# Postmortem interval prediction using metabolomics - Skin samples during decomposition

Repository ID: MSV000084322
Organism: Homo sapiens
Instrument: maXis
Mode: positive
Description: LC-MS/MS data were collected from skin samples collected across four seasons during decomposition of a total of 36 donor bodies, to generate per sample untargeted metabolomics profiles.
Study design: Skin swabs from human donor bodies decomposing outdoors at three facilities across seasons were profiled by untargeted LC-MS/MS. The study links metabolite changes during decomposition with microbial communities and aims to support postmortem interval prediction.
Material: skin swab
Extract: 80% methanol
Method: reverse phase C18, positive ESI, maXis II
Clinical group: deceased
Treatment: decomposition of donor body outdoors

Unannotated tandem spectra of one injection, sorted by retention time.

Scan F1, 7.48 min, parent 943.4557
strong (>30%): 601.3101
medium (5-30%): 315.0874 602.3154 603.3196
weak (<5%): 179.0306 179.0692 227.1308 241.0148 241.0340 246.1442 259.0383 280.2358 281.1891 313.2760 337.0952 371.0430 419.3531 443.1744 471.3684 472.1639 479.3863 480.2564 495.2789 499.2575 527.2388 545.2343 546.2468 585.8679 600.7078 601.0704 601.4852 611.3373 840.4088 940.6332 941.6074 941.6364

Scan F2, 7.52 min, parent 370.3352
strong (>30%): 132.1033 370.3309
medium (5-30%): 86.0981 143.0863 171.1022 173.1000 221.2621 273.0615 324.3201 325.3291 352.3520 353.2976 354.2850 354.3184 368.1349 368.2849 368.3274
weak (<5%): 125.1424 133.0972 169.0391 239.2383 297.2773 324.2935 324.7194 350.3273 352.2628 352.3259 353.3351 355.2095 366.6633 368.2256

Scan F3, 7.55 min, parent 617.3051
strong (>30%): 617.3052
medium (5-30%): 177.0331 259.0388 269.1338 315.0919 331.0986 389.1711 487.1610 515.2511 561.2327 615.4186
weak (<5%): 167.0647 174.0143 177.0119 179.0650 195.1017 261.1230 270.1425 275.0336 277.0441 287.0959 293.0523 316.0921 332.1040 333.1136 334.1103 337.1071 351.1373 390.1664 459.1740 517.2525 543.2286 543.2559 562.2106 562.2476 602.4003

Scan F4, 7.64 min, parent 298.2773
strong (>30%): 239.2357 257.2478
medium (5-30%): 89.0605 103.0774 228.2368 240.2396 257.2014 258.2485 275.2542
weak (<5%): 85.1009 95.0829 109.0874 109.1068 121.1037 133.0730 139.1142 141.1485 153.1334 157.1155 163.0774 163.1520 165.1636 169.1172 170.1540 176.1545 177.0654 183.1412 185.1236 229.2378 238.2223 239.1807 253.1399 259.2549 276.2406 276.2652 279.2323

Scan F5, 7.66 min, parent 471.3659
strong (>30%): 471.3620
medium (5-30%): 175.1322 177.0895 261.0860 283.2552 453.3358 454.3445 469.3370
weak (<5%): 107.0843 125.1037 155.1127 171.0845 173.1340 177.1225 186.1260 187.0412 199.1004 201.0744 202.1705 231.1383 233.1824 259.1625 287.2108 295.2985 299.1813 301.2840 311.2792 314.2053 317.2668 331.7753 339.2917 373.1899 407.3159 407.3427 408.3354 453.2432

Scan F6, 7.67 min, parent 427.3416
strong (>30%): 427.3394
medium (5-30%): 95.0830 166.0941 411.3586 425.2550 425.3416
weak (<5%): 120.0843 129.0900 133.1033 149.0987 163.1127 166.1151 167.1248 171.0728 173.1082 177.1409 188.0840 189.1640 197.1337 203.1808 229.1601 229.1930 252.0448 273.2299 281.2008 287.1454 289.1187 291.1956 328.3643 341.3180 374.3074 383.3527 407.3531 410.2390 410.3511 411.2807

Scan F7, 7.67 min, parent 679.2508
strong (>30%): 337.1066 365.1346 366.1368
medium (5-30%): 143.0439 183.0985 238.1102 243.0952 245.1303 247.1442 293.1827 298.2547 325.1693 337.0534 338.1063 366.0675 507.3246 663.4333 676.4236 676.4728 676.5065 677.4335 677.4772
weak (<5%): 111.0501 160.0734 249.0326 280.2148 286.7245 309.2735 333.1966 339.2300 365.1968 365.2264 437.2540 618.4889 650.5850 659.4440

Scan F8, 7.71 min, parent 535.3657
strong (>30%): 535.3600
medium (5-30%): 179.1128 231.1158 238.1694 315.2353 397.2784 532.3770 533.3243 533.3770
weak (<5%): 99.0492 105.0685 125.0239 168.0676 211.1474 223.1143 223.1662 224.1960 241.1453 247.1600 257.2219 261.1101 279.1314 282.2350 285.0066 294.2075 309.2352 311.2578 316.2891 365.3435 379.3516 415.0297 419.2451 437.3206 455.2999 518.4694 520.2863

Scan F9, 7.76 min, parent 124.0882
strong (>30%): 124.0869
medium (5-30%): 79.0504 107.0538

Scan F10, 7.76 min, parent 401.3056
strong (>30%): 119.0547 137.0644 399.3160
medium (5-30%): 95.0889 115.0694 133.0524 136.8443 137.0328 138.0711 139.0584 139.0724 139.1041 141.1324 158.1066 161.1319 162.1332 171.1176 173.1114 179.1805 225.1706 243.1557 245.1279 273.2543 277.2877 287.1739 295.1512 307.1830 311.2953 317.1515 322.2669 338.3348 339.2257 381.3185 383.3360 395.0224 395.2372

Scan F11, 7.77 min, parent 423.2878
strong (>30%): 180.9923 405.3284 421.2852 421.3792
medium (5-30%): 93.0739 125.0621 129.0648 143.0820 143.1193 152.9970 158.1053 177.1467 181.1315 185.1329 189.1700 195.1392 211.2119 225.1073 227.2280 237.0571 240.1486 243.2151 255.2069 269.2264 301.2445 305.2148 321.1462 321.2401 325.2628 337.2868 349.1662 367.1725 383.2555 385.3022 421.3177 421.3517

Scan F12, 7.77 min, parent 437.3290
strong (>30%): 95.0795 109.1034 122.0826 155.1127 163.0889 168.1775 169.0864 169.1138 171.1095 172.1180 193.1208 195.1673 199.0997 237.0814 240.1857 241.1891 242.1796 251.0372 259.2092 263.1996 267.1754 283.2493 287.2677 301.2924 305.2460 311.2734 323.2302 335.2070 339.2798 366.3041 399.2957 411.3880 417.2965 418.2808 419.3386 435.2961

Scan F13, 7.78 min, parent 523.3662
strong (>30%): 93.0665 121.1033 135.1090 137.0508 137.1390 173.0828 173.1078 185.1233 207.1731 208.1748 210.0365 212.1313 221.1726 227.1183 230.1484 231.1747 250.1352 271.1502 294.2182 316.2301 321.2395 351.2054 418.3094 433.3035 446.2763 505.3141 505.3592 508.3237 521.2761 521.3247 521.3663 521.4196
medium (5-30%): 207.0707 229.1505 377.2822 437.3740

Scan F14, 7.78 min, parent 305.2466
strong (>30%): 145.0925 212.2409 229.1462 251.1806
medium (5-30%): 303.2119

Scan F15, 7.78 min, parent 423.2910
strong (>30%): 423.2893
medium (5-30%): 109.0674 116.0751 119.0720 121.1017 129.0915 143.1076 152.1513 159.1160 162.9794 169.1081 175.1542 179.1379 180.9963 191.1625 237.0600 245.1797 253.1727 265.2482 284.1790 292.2248 295.2607 325.2852 326.2532 335.1114 337.2731 338.2482 349.1697 363.3400 367.1530 367.1996 383.3341 405.3125 421.2157 421.3038 421.3456

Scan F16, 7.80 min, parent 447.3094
strong (>30%): 303.2303 445.2281 447.3051
medium (5-30%): 91.0523 95.0872 97.0475 141.0957 157.1074 167.0659 175.1222 179.0666 213.1642 217.1651 228.1425 228.1753 232.1823 234.2376 265.1783 273.2639 275.1968 303.0908 303.1179 304.1974 304.2323 311.1901 333.1129 333.2836 340.2629 345.1735 389.1815 409.3618 422.7466 433.3255 445.1573 445.3195 445.3512

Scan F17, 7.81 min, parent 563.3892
strong (>30%): 207.0902 207.1379 251.1211 265.2538 267.1538 298.1379 547.5053 561.3770 563.3929
medium (5-30%): 105.0965 121.1019 162.9582 167.1316 168.0977 174.1042 208.1361 223.2125 247.0429 247.1286 249.1333 251.0951 252.1314 261.0707 261.1096 265.1828 266.1425 277.2148 283.2454 283.2657 325.2014 335.2060 394.2799 443.2471 508.3968 548.3780 561.4329

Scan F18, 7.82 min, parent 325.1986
strong (>30%): 325.1991
medium (5-30%): 265.2560 283.2657
weak (<5%): 85.0648 85.0906 86.1041 107.0894 110.1053 121.1034 125.0966 126.1030 129.9913 139.1533 149.1366 153.1269 155.1152 164.0948 171.1460 181.1541 213.1743 223.1373 226.2202 227.2050 233.9965 242.2249 247.2485 265.2096 266.2755 270.1334 271.2372 278.7202 283.2222 284.2697 285.2569 285.2874 323.3041

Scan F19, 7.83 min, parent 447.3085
strong (>30%): 303.2300 445.2335
medium (5-30%): 138.1366 167.0721 236.1699 259.0393 259.0833 303.1761 304.1878 304.2387 367.3580 389.1509 401.3380 445.3316 445.3792 447.3118
weak (<5%): 121.1004 125.0889 133.1022 159.0245 177.0336 177.1505 215.1466 233.0555 261.2317 275.1625 277.1059 311.2141 329.2038 343.1627 344.3250 352.2941 411.3433 431.2722 431.3339 431.3585

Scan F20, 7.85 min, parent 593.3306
strong (>30%): 593.3295
medium (5-30%): 537.2734 591.3561 591.4010
weak (<5%): 101.0611 135.0591 217.1393 221.1276 291.1951 293.2109 295.2298 297.2392 308.1964 309.1990 309.2924 311.2236 335.2660 337.1061 372.7564 391.2193 405.3271 421.3937 437.2170 463.1485 463.1909 481.1586 481.1985 537.1374 538.2430 540.2605 547.3425 573.3860 576.4280 577.4807 590.3705 591.3209

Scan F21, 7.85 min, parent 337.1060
strong (>30%): 337.1043
weak (<5%): 100.0310 137.1007 151.1566 156.9862 158.9782 175.1539 179.0383 192.1470 215.1352 237.1580 245.2206 335.1773 335.1999 335.2544

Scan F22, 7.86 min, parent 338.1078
strong (>30%): 338.1089
weak (<5%): 112.1049 145.1509 186.9210 245.1813 263.2110 267.1354 295.2113 303.1996 321.2104 334.2215 334.3915 335.8629 336.2236 336.3325

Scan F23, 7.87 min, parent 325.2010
strong (>30%): 325.1992
weak (<5%): 95.0857 115.0709 123.0878 123.1098 133.0954 139.1163 156.1405 167.1256 170.1493 175.1328 180.1367 181.1279 181.1590 183.1569 186.1538 191.1788 193.1986 206.1992 241.2002 247.1172 247.2424 265.2265 265.2591 266.2637 269.1365 274.9620 283.2486 284.2588 307.2399 307.3082 323.1664 323.2292 323.2783

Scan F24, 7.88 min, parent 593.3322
strong (>30%): 593.3336
medium (5-30%): 155.1072 205.1400 212.1474 251.1344 254.1004 279.2325 291.2068 293.2018 293.2372 295.1900 312.1748 323.2719 337.1031 369.1392 377.3526 382.2508 464.2084 537.2875 538.2393 559.4445 560.3864 590.3765 591.3021 591.3722 591.4130 591.4572
weak (<5%): 147.1255 195.0814 207.1315 282.2063 291.1852 294.1852 310.2107 433.1570 538.2671

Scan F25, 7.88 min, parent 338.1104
strong (>30%): 338.1069
medium (5-30%): 245.2350
weak (<5%): 115.9719 151.1567 157.1283 222.1554 245.1919 251.0937 277.2428 279.2318 281.2601 335.9999 336.2422

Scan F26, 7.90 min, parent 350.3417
strong (>30%): 122.0654 141.1613 155.1465 156.0779 166.0781 179.1803 183.1162 184.1683 185.1894 189.1548 191.1120 193.1696 201.1158 213.2042 217.2127 233.0616 239.1719 245.2346 246.2267 250.1704 252.2291 265.2231 268.2604 280.2733 283.2807 310.3114 334.3322 335.2963
medium (5-30%): 82.9888 107.0820 198.1188 255.2437 296.1712

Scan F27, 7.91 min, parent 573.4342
strong (>30%): 337.1110 573.4324
medium (5-30%): 109.0983 135.1229 151.1110 159.1168 187.1349 193.1242 196.1114 241.1217 252.1935 255.0209 259.1497 262.1150 262.2522 263.2299 277.2138 279.2249 290.1571 291.1375 310.2459 338.1269 359.3204 365.1263 365.1537 366.1360 383.2453 399.3046 424.3445 441.3502 510.2636 553.4078 555.3553 556.3985 570.4539 571.3736

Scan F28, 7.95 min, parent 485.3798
strong (>30%): 485.3818
medium (5-30%): 239.2271 258.0973 470.3927 482.4030 483.2753 483.3104 483.3378
weak (<5%): 111.0848 206.1900 209.0776 213.1156 222.1668 267.2429 297.2920 449.4072 451.2876 457.3238 464.3466 466.4446 469.3942 477.8444

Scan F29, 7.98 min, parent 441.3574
strong (>30%): 441.3575
medium (5-30%): 101.0627 109.1075 137.1408 153.1261 211.1715 245.1766 267.1824 301.2452 323.7528 349.2222 389.3394 425.3360 439.3385
weak (<5%): 123.1139 163.0830 163.1022 167.1362 167.1892 169.1096 203.1444 205.1902 249.1894 271.1674 281.2077 307.2670 312.2086 323.2328 335.1951 380.3484 405.4161 407.4208 421.4207 422.3100 439.2876 439.8313

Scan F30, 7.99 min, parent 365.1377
strong (>30%): 363.2888 365.1330
weak (<5%): 95.0871 99.0456 107.0881 109.0965 111.1045 132.1054 133.0741 133.0993 145.0972 147.1158 159.1208 163.0796 173.1313 185.1102 185.1350 201.1343 201.1716 206.1081 207.2167 213.1713 225.2180 227.1912 233.2187 241.1906 243.0988 244.0918 254.2113 262.8140 277.1787 283.2572 320.1981 349.2231 363.1999 363.3629
